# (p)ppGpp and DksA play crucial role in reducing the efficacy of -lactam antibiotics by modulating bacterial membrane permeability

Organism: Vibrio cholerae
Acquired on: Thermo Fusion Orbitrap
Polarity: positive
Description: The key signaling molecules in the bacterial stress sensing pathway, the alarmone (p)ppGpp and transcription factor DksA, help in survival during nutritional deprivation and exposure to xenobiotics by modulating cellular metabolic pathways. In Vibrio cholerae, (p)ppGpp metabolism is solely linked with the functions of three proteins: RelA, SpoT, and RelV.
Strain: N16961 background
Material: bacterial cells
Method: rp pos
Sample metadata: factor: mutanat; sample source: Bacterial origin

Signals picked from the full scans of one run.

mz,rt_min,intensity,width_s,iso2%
141.0911,0.13,1.5e4,30,-
158.1257,0.13,3.2e3,9,-
316.1332,0.16,3.3e3,12,-
203.1431,0.19,4.4e3,28,-
131.0340,0.19,4.0e3,9,-
174.1278,0.22,4.8e3,23,-
151.9746,0.25,3.2e3,9,-
138.0550,0.25,3.0e3,18,-
223.1604,0.28,4.8e3,21,-
392.2878,0.28,3.8e3,27,-
161.1325,0.31,3.9e3,12,-
88.0395,0.31,3.6e3,21,-
141.0547,0.31,3.3e3,14,-
128.0194,0.31,3.1e3,12,-
373.0806,0.34,5.8e3,18,-
207.1591,0.34,4.7e3,12,-
142.1308,0.34,4.1e3,25,-
129.0659,0.34,3.6e3,19,-
234.9517,0.34,3.4e3,23,-
143.0816,0.34,3.3e3,12,-
115.0391,0.37,5.8e3,14,-
129.0546,0.37,5.7e3,16,-
131.9505,0.37,4.8e3,11,-
189.1638,0.37,3.9e3,12,-
118.0500,0.37,3.8e3,18,-
113.0190,0.37,3.4e3,16,-
141.0659,0.37,2.9e3,14,-
95.0605,0.40,4.6e3,18,-
122.0894,0.40,3.1e3,14,-
195.1228,0.43,5.5e3,16,-
272.2302,0.43,3.3e3,11,-
265.2164,0.43,3.3e3,16,-
146.1653,0.52,2.7e4,7,-
143.9969,0.55,3.0e4,5,-
203.0591,0.55,2.3e4,5,-
130.0863,0.57,3.3e4,5,-
185.1149,0.60,3.2e4,9,-
441.2976,0.60,3.1e4,11,-
157.0836,0.60,1.8e4,11,-
183.1012,0.60,1.3e4,35,-
